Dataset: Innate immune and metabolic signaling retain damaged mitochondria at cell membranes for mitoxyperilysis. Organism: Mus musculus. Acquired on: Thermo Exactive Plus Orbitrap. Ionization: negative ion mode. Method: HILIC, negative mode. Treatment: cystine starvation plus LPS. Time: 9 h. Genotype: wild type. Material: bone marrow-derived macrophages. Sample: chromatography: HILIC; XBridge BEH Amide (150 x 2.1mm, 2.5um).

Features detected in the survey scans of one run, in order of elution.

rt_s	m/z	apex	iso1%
692	415.1500	2.7e5	19
692	276.9776	2.6e5	-
692	392.1825	2.1e5	-
692	502.2701	1.8e5	-
692	312.9080	1.1e5	22
692	278.9746	1.0e5	-
692	278.9377	2.8e4	-
695	452.2779	4.7e5	21
695	522.2829	2.0e5	25
695	330.9186	1.7e5	23
695	625.3375	8.0e4	-
697	262.1131	1.6e5	-
697	264.1101	1.1e5	-
697	336.2672	8.8e4	-
697	378.1492	6.6e4	-
697	276.9312	6.5e4	-
697	623.3224	6.2e4	-
700	197.9578	1.6e5	-
700	135.0502	1.6e5	-
700	348.1564	7.6e4	-
700	569.2733	4.8e4	-
700	311.9116	4.0e4	-
700	300.1562	3.2e4	-
700	297.2434	2.8e4	-
700	520.2669	2.7e4	-
702	383.0124	1.6e5	-
702	258.9206	1.2e5	-
702	496.2673	8.2e4	-
702	253.0189	6.9e4	-
702	234.9307	5.6e4	-
702	265.0373	5.5e4	-
702	135.0472	5.2e4	-
702	300.9677	4.8e4	-
702	293.1139	4.6e4	-
702	494.2517	4.2e4	-
702	200.9511	4.1e4	-
702	277.9777	4.0e4	-
702	510.3196	3.4e4	-
702	305.0349	3.2e4	-
702	138.9706	2.7e4	-
705	281.0423	1.8e5	-
705	682.3117	1.1e5	40
705	177.0226	9.2e4	-
705	385.0095	5.9e4	-
705	279.1623	4.8e4	-
705	329.9222	4.7e4	-
705	382.0160	4.0e4	-
705	199.0069	3.4e4	-
705	194.9869	3.4e4	-
705	320.0654	3.3e4	-
705	140.0353	3.2e4	-
705	247.0755	3.0e4	-
705	253.9414	2.9e4	-
707	170.0239	2.5e5	-
707	585.3047	1.6e5	-
707	92.0253	1.5e5	-
707	252.9413	1.4e5	-
707	590.3593	1.4e5	-
707	172.0209	9.3e4	-
707	254.9383	6.2e4	-
707	447.1919	4.5e4	-
707	416.0216	3.5e4	-
707	701.5140	3.3e4	-
707	232.9244	3.3e4	-
709	583.3252	6.1e5	29
709	347.1165	1.0e5	-
709	192.9897	8.5e4	-
709	135.0147	6.2e4	-
709	392.2318	4.7e4	-
709	191.0404	4.5e4	-
709	172.9579	4.4e4	-
709	110.8990	4.1e4	-
709	251.9449	4.1e4	-
709	144.8697	3.8e4	-
709	179.0352	2.7e4	-
712	571.2890	7.6e5	30
712	140.9863	2.1e5	-
712	200.0563	1.5e5	-
712	147.0299	1.2e5	-
712	306.0576	6.2e4	-
712	152.0353	5.7e4	-
712	297.0677	5.1e4	-
712	172.0404	5.1e4	-
712	333.0594	4.5e4	-
712	135.0721	4.1e4	-
712	153.0305	4.1e4	-
712	217.1080	3.8e4	-
712	169.0618	3.7e4	-
712	457.2355	3.3e4	-
712	96.9695	3.3e4	-
714	406.0395	5.2e5	-
714	176.0386	3.7e5	-
714	208.9344	2.7e5	-
714	293.1752	2.6e5	-
714	306.0658	2.2e5	-
714	203.0495	2.1e5	-
714	185.0222	1.6e5	-
714	330.1668	1.3e5	-
714	282.1839	9.4e4	-
714	412.1097	7.6e4	-
714	356.2553	6.9e4	-
714	185.1182	6.6e4	-
714	174.9642	6.1e4	-
714	167.8365	6.0e4	-
714	175.0611	6.0e4	-
714	250.9812	5.9e4	-
714	486.2565	5.4e4	-
714	245.1027	5.2e4	-
714	339.0505	5.1e4	-
714	229.1078	2.9e4	-
717	454.1108	7.3e5	20
717	111.0199	4.9e5	-
717	557.3098	3.8e5	34
717	180.0336	3.5e5	-
717	288.9222	2.8e5	-
717	286.9250	2.7e5	-
717	250.9482	2.2e5	-
717	252.9453	1.5e5	-
717	192.0336	1.2e5	-
717	518.1437	1.2e5	-
717	314.1719	1.1e5	-
717	290.9192	1.0e5	-
717	259.0392	9.7e4	-
717	321.0948	7.4e4	-
717	96.9600	6.2e4	-
717	93.0344	6.2e4	-
717	122.0247	3.0e4	-
719	424.1543	4.0e5	-
719	540.1746	2.3e5	-
719	280.0357	2.3e5	-
719	460.1308	1.8e5	-
719	362.0775	1.6e5	-
719	401.1343	1.6e5	-
719	350.1508	1.3e5	-
719	282.0327	9.4e4	-
719	145.0506	8.8e4	-
719	111.0087	8.8e4	-
719	110.0247	7.3e4	-
719	312.0937	7.0e4	-
719	302.1261	6.7e4	-
719	243.1233	3.2e4	-
721	541.1707	9.0e5	22
721	135.0504	6.6e5	-
721	371.1043	2.1e5	-
721	302.1178	1.0e5	-
721	267.0862	9.9e4	-
721	277.0862	9.5e4	-
721	327.0672	7.4e4	-
721	229.1190	6.6e4	-
721	164.0716	2.9e4	-
721	112.0404	2.8e4	-
721	131.0713	2.8e4	-
721	216.1238	2.8e4	-
724	329.0853	2.8e5	-
724	260.0440	2.6e5	-
724	346.0732	1.3e5	-
724	91.6325	1.2e5	-
724	215.0097	1.2e5	-
724	136.8618	1.1e5	-
724	163.8404	1.0e5	-
724	110.0359	8.1e4	-
724	415.2349	7.4e4	-
724	99.9257	7.3e4	-
724	187.0192	6.6e4	-
724	257.0776	5.7e4	-
724	291.1014	4.8e4	-
726	306.0672	5.3e5	18
726	144.0665	4.3e5	-
726	134.8661	3.8e5	-
726	234.0803	3.4e5	9
726	220.9708	2.4e5	-
726	415.1499	2.2e5	-
726	302.0087	1.6e5	-
726	408.0366	1.5e5	-
726	405.0433	1.4e5	-
726	287.0547	1.4e5	-
726	241.0303	1.2e5	-
726	187.0612	1.1e5	-
726	222.0771	1.1e5	-
726	210.9316	1.1e5	-
726	211.0611	1.0e5	-
726	328.0626	8.8e4	-
726	271.0407	7.0e4	-
726	171.0663	7.0e4	-
726	417.1471	6.3e4	-
726	130.9963	5.9e4	-
726	75.6429	5.8e4	-
726	126.0560	3.2e4	-
728	313.1317	4.8e5	18
728	135.0440	2.3e5	-
728	302.1216	1.8e5	-
728	172.0615	1.6e5	-
728	302.2044	1.5e5	-
728	91.6328	1.4e5	-
728	301.9288	1.3e5	-
728	118.0226	8.8e4	-
728	373.1018	8.2e4	-
728	243.0275	8.0e4	-
728	887.5694	8.0e4	-
728	302.1320	8.0e4	-
728	147.0663	7.9e4	-
728	130.0872	7.8e4	-
728	204.0433	7.1e4	-
728	302.0013	6.9e4	-
728	382.0402	6.9e4	-
728	176.0023	6.6e4	-
728	279.0036	6.6e4	-
728	270.0572	6.3e4	-
728	308.0978	6.3e4	-
728	75.3930	3.2e4	-
728	273.0906	2.7e4	-
731	204.0699	5.0e5	11
731	341.1968	3.4e5	25
731	166.9836	2.2e5	-
731	380.0432	1.8e5	-
731	75.2702	1.3e5	-
731	327.1074	1.2e5	-
731	199.0378	1.1e5	-
731	390.1702	1.1e5	-
731	99.0087	9.7e4	-
731	252.0874	9.3e4	-
731	281.2486	9.3e4	-
731	198.0188	6.5e4	-
731	297.0845	5.8e4	-
731	437.2666	2.8e4	-
731	213.1132	2.8e4	-
731	242.0437	2.7e4	-
731	155.0714	2.7e4	-
733	238.0485	3.2e5	9
733	194.0458	1.2e5	-
733	222.9678	9.2e4	-
733	167.0350	6.9e4	-
733	213.0171	6.5e4	-
733	245.0776	6.4e4	-
733	215.0924	6.2e4	-
733	236.0787	6.1e4	-
733	113.0607	6.0e4	-
733	154.0510	3.4e4	-
733	229.1442	3.4e4	-
733	847.6504	3.2e4	-
736	112.0516	4.2e5	-
736	364.1067	2.2e5	-
736	148.0283	1.6e5	-
736	262.0409	9.7e4	-
736	143.0713	7.1e4	-
736	128.9992	5.9e4	-
736	96.9695	5.3e4	-
736	127.0764	4.2e4	-
736	289.0523	4.0e4	-
736	449.1735	3.9e4	-
736	202.9602	3.4e4	-
736	284.2673	3.4e4	-
736	148.0404	3.4e4	-
736	159.0243	2.9e4	-
738	225.0242	4.7e5	-
738	207.0137	1.2e5	-
738	224.0277	1.0e5	-
738	276.9775	8.9e4	-
738	249.0876	4.2e4	-
738	278.9746	3.8e4	-
741	261.0912	8.7e5	8
741	259.1295	9.5e4	-
741	330.9186	8.7e4	-
741	258.9207	8.4e4	-
741	312.9080	5.2e4	-
741	568.2684	3.7e4	-
741	276.9313	3.4e4	-
741	329.9222	2.9e4	-
743	124.0072	2.7e4	-
743	237.0047	2.6e4	-
748	219.0679	2.4e5	-
748	270.9750	6.2e4	-
748	235.0447	6.2e4	-
748	162.0230	6.0e4	-
748	218.0718	5.3e4	-
748	108.0203	3.9e4	-
748	184.0614	3.1e4	-
748	382.1429	2.7e4	-
750	195.0102	1.6e5	-
750	449.2037	1.4e5	-
750	115.0207	5.4e4	-
750	485.1804	2.8e4	-
753	524.2985	7.1e5	25
753	621.3061	2.7e5	30
753	645.3058	6.8e4	-
753	217.0344	6.5e4	-
753	643.2898	5.6e4	-
753	283.0114	5.2e4	-
755	162.8392	8.2e5	-
755	221.0120	3.0e5	5
755	186.0454	2.3e5	-
755	522.2829	2.2e5	28
755	152.0231	2.1e5	-
755	298.9893	1.2e5	-
755	376.2239	9.4e4	-
755	350.1509	6.2e4	-
755	412.2006	4.6e4	-
755	510.3196	4.4e4	-
755	673.4835	3.2e4	-
755	251.0045	2.7e4	-
758	416.1283	2.6e5	18
758	279.1016	2.1e5	8
758	401.1343	1.4e5	-
758	192.9980	7.5e4	-
758	263.0224	6.2e4	-
758	296.0996	5.4e4	-
758	193.0997	5.4e4	-
758	161.0455	5.1e4	-
758	403.1313	5.1e4	-
758	215.1036	4.6e4	-
758	452.1047	3.1e4	-
758	520.2672	2.9e4	-
758	392.1648	2.7e4	-
760	193.0133	6.2e5	4
760	114.0309	6.1e5	3
760	97.0043	4.8e5	-
760	158.0336	1.5e5	-
760	140.0101	1.0e5	-
760	494.2518	5.1e4	-
760	71.0134	4.1e4	-
760	625.3374	4.0e4	-
763	496.2673	7.1e4	-
763	252.0873	6.5e4	-
763	425.1384	5.7e4	-
763	332.0764	4.4e4	-
763	623.3224	3.3e4	-
765	194.0457	9.6e4	-
765	74.9398	7.9e4	-
765	595.2889	7.4e4	-
765	258.0549	5.9e4	-
765	291.1016	4.6e4	-
767	146.0822	3.2e5	-
767	88.0402	1.7e5	-
767	226.9682	1.1e5	-
767	201.0535	1.0e5	-
767	322.0767	1.0e5	-
767	137.0355	8.5e4	-
767	219.1008	7.3e4	-
767	304.9455	5.8e4	-
767	465.1809	5.5e4	-
767	316.1207	5.3e4	-
767	148.9911	5.0e4	-
767	244.0995	3.2e4	-
767	154.0622	2.9e4	-
767	232.9244	2.7e4	-
770	585.3411	6.6e5	26
770	316.1664	3.6e5	15
770	342.2398	3.4e4	-
772	139.9846	7.2e5	-
772	262.0596	2.7e5	9
772	585.3049	6.3e4	-
772	352.1431	4.9e4	-
772	340.2239	4.7e4	-
775	583.3255	3.4e5	31
775	411.1075	2.3e5	17
775	290.0878	1.4e5	-
775	229.0482	1.1e5	-
775	141.9803	5.0e4	-
775	231.0452	3.6e4	-
775	431.1969	2.8e4	-
780	571.2891	3.9e5	27
780	259.1295	2.0e5	-
780	313.1321	1.2e5	19
782	139.9845	5.8e5	-
782	557.3100	2.6e5	22
782	241.1192	1.5e5	-
785	130.0509	1.3e5	-
785	216.0875	1.2e5	-
785	682.3118	6.9e4	46
785	569.2727	4.7e4	-
785	144.0454	3.5e4	-
785	371.0470	3.0e4	-
785	226.0830	2.9e4	-
785	120.0124	2.8e4	-
787	134.0230	1.9e5	-
787	260.0708	6.1e4	-
787	119.9760	5.2e4	-
787	267.1946	4.6e4	-
787	266.9507	4.5e4	-
787	169.8338	4.1e4	-
790	306.0441	2.3e5	-
790	330.0688	1.7e5	-
790	571.1311	1.1e5	-
790	365.0909	1.1e5	-
790	535.1532	1.0e5	-
790	325.0320	9.0e4	-
790	91.6325	8.0e4	-
790	62.8614	7.8e4	-
790	136.0280	7.3e4	-
790	66.8946	6.8e4	-
790	268.8012	6.1e4	-
790	392.2189	5.1e4	-
790	258.0554	3.6e4	-
790	66.6446	2.7e4	-
792	295.1118	4.5e5	16
792	293.1138	2.6e5	-
792	526.1642	1.7e5	22
792	215.0326	1.2e5	-
792	92.0249	6.5e4	-
792	192.0522	5.8e4	-
